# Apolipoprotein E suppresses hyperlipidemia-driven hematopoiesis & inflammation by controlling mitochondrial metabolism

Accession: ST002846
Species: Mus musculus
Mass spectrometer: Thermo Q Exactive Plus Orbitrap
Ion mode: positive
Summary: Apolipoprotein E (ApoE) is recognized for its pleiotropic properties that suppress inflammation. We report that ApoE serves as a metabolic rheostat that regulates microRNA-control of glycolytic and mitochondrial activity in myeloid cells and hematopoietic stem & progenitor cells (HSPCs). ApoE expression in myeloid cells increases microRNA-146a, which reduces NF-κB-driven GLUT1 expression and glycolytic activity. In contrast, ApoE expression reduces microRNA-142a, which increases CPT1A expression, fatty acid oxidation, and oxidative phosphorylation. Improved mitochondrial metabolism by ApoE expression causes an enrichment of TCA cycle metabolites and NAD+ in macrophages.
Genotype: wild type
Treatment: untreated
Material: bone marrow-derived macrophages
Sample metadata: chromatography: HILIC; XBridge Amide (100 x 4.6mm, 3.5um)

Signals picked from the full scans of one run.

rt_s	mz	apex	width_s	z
879	180.9785	1.1e5	134	-
879	207.0784	8.9e4	24	-
879	551.9510	7.3e4	13	-
879	139.0503	5.8e4	82	-
879	631.0182	5.2e4	12	-
879	186.0429	5.1e4	20	-
879	208.0248	5.1e4	22	-
881	175.2037	1.6e5	19	-
881	199.0010	1.2e5	30	-
881	60.0640	8.6e4	230	-
881	425.0440	7.0e4	29	-
881	589.9225	5.9e4	8	-
881	233.0783	5.2e4	47	-
881	393.2853	4.7e4	25	-
882	175.1363	1.1e5	22	-
882	190.1567	8.3e4	15	-
882	226.0729	5.9e4	25	-
882	94.9296	4.9e4	75	-
884	744.0810	4.1e5	12	1
884	175.0352	1.1e5	8	-
886	191.1391	5.9e4	27	-
887	654.1073	3.3e5	17	-
887	129.1386	2.9e5	209	-
887	175.1465	1.2e5	25	-
887	157.1083	5.8e4	27	-
891	286.1073	1.3e5	13	-
891	84.0572	7.6e4	32	-
891	251.0852	7.2e4	8	-
891	277.1047	4.9e4	82	-
892	191.0766	7.6e5	12	-
892	229.1032	2.7e5	13	-
892	147.1206	2.2e5	19	-
892	207.0506	2.2e5	12	-
892	245.0808	1.8e5	13	-
892	288.1318	1.4e5	13	-
892	169.0944	1.4e5	10	-
892	130.0813	1.3e5	19	-
892	147.0467	1.2e5	12	-
892	147.1322	1.1e5	22	-
892	676.0891	1.0e5	13	-
892	359.1634	9.9e4	8	-
892	655.1101	8.5e4	8	-
892	211.2732	5.5e4	54	-
892	147.0981	5.3e4	12	-
894	84.0808	1.0e6	12	-
894	183.1101	9.2e4	25	-
896	129.1023	1.4e6	22	1
896	147.1078	6.5e5	17	-
896	148.1099	5.9e5	20	1
896	147.1052	2.3e5	20	-
896	556.1368	1.5e5	10	-
896	130.0823	1.3e5	15	-
896	147.1783	1.2e5	15	-
896	119.1180	6.2e4	30	-
897	68.1268	2.5e5	7	-
897	161.1205	1.6e5	12	-
897	759.2625	1.5e5	10	-
897	147.0481	8.5e4	12	-
897	147.1262	7.1e4	20	-
897	112.1121	6.0e4	73	-
897	112.0758	4.8e4	10	-
899	68.1275	4.7e5	7	-
899	147.1224	8.9e4	19	-
899	138.0580	6.4e4	39	-
899	170.0927	6.2e4	17	-
899	185.1286	5.8e4	7	-
899	101.1073	5.6e4	17	-
901	369.2492	6.5e5	15	1
901	651.1138	4.5e5	13	1
901	395.1952	3.6e5	15	1
901	402.0976	2.4e5	17	1
901	307.0831	1.8e5	8	-
901	162.1256	1.5e5	14	-
901	408.2337	1.3e5	10	-
901	446.1352	1.2e5	22	-
901	252.1441	1.1e5	10	-
901	147.0919	9.8e4	30	-
901	669.0778	8.8e4	12	-
901	318.0768	7.3e4	19	-
901	483.2479	6.5e4	7	-
901	162.1124	6.5e4	32	-
901	380.1839	6.1e4	39	-
901	258.1103	5.5e4	10	-
901	73.0761	5.2e4	270	-
901	332.0561	5.1e4	8	-
901	399.1442	5.1e4	10	-
901	294.0736	5.0e4	24	-
902	194.1176	4.9e5	249	-
902	375.0980	4.5e5	17	1
902	657.1225	2.5e5	13	1
902	673.0968	1.3e5	15	-
902	445.2329	9.7e4	133	-
902	679.1032	8.9e4	15	-
902	423.1982	7.7e4	25	-
902	360.0870	6.2e4	10	-
902	695.0761	5.7e4	15	-
902	671.0740	4.8e4	10	-
904	180.1050	9.0e4	247	-
908	84.0574	7.3e4	36	-
908	354.9255	6.7e4	10	-
908	163.1076	6.3e4	31	-
909	337.8987	8.0e4	10	-
909	64.0176	4.8e4	22	-
913	185.9902	8.2e4	88	-
913	127.0727	5.3e4	32	-
913	286.2488	5.1e4	215	-
914	105.9956	5.1e4	43	-
920	775.2098	3.5e5	10	1
920	331.1472	1.3e5	17	1
920	347.1213	5.1e4	14	-
920	797.1929	5.0e4	7	-
921	309.1654	1.5e6	17	1
921	506.9579	2.5e5	14	-
921	522.9319	9.8e4	17	-
921	544.9144	5.3e4	16	-
923	502.0022	1.0e6	14	1
923	484.9753	2.2e5	14	-
923	528.9399	5.8e4	17	-
928	175.1439	1.5e6	10	-
942	201.9642	7.5e4	86	-
949	206.1519	4.3e5	26	2
949	483.9918	3.4e5	12	1
949	505.9748	7.0e4	12	-
966	352.1619	5.3e4	128	-
970	523.9979	2.9e5	12	1
970	545.9795	6.0e4	12	-
971	310.1871	7.6e4	28	-
994	325.1604	4.9e5	19	1
1017	434.8918	6.5e4	10	-
1043	487.2132	5.4e4	16	-
1045	287.0921	1.0e5	33	-
1045	301.0711	7.4e4	33	-
1045	345.0975	6.6e4	35	-
1045	291.0872	4.9e4	38	-
1046	261.0765	6.1e4	33	-
1059	710.0761	2.6e5	9	-
1059	709.9332	2.0e5	9	-
1059	709.7893	1.7e5	5	-
1059	827.7533	1.2e5	9	1
1059	710.3618	7.4e4	9	-
1060	828.0873	4.2e5	9	2
1060	827.9197	3.2e5	9	3
1060	828.4214	2.5e5	10	-
1060	710.2192	1.9e5	7	-
1060	710.5060	7.8e4	9	-
1060	709.6447	7.4e4	5	-
1060	834.4123	4.8e4	7	-
1081	90.0550	1.7e6	12	-
1092	90.0550	1.7e6	43	-
